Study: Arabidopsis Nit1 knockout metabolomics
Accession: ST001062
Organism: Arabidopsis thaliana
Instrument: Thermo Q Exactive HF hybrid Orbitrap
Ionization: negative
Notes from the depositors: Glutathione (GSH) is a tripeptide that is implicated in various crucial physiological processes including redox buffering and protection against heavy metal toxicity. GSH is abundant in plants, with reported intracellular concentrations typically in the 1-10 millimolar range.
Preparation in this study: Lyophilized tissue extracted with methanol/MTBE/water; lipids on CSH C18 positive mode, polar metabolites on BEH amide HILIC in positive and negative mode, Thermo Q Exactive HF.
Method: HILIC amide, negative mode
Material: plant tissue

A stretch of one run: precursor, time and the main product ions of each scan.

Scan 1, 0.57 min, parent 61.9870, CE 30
61.9870  100.0

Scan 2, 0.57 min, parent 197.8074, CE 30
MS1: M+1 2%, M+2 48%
61.9872  3.6 | 103.9190  2.0 | 141.9119  3.2 | 153.8991  2.9 | 160.8414  34.9 | 162.8383  85.3 | 197.8076  100.0

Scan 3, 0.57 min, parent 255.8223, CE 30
219.8452  100.0 | 255.8222  4.7

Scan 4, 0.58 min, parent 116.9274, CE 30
73.0283  2.4 | 99.9247  16.1 | 116.9275  100.0

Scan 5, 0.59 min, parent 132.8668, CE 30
71.0125  5.8 | 115.0027  3.4 | 132.8669  100.0

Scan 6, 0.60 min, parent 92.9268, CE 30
70.7452  14.3 | 73.7398  15.5 | 85.7824  15.5 | 86.9143  13.3 | 89.3373  13.1 | 92.9269  100.0

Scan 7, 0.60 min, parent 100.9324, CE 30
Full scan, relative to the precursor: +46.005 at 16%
99.9246  60.4 | 100.9030  1.4 | 100.9324  100.0

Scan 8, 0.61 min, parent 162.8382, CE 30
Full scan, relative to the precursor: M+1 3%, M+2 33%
61.9870  27.1 | 116.9195  0.8 | 162.8383  100.0

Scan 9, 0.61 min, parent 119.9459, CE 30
57.3614  2.5 | 61.9871  100.0 | 63.0195  2.6

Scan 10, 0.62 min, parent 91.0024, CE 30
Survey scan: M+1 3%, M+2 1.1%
53.8890  84.9 | 59.2056  94.4 | 69.2338  74.5 | 70.5107  76.9 | 88.4788  100.0

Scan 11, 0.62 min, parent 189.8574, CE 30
61.9871  21.4 | 101.9505  2.2 | 143.8643  100.0 | 161.8749  46.2 | 189.8577  15.5

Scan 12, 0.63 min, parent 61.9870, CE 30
61.9870  100.0
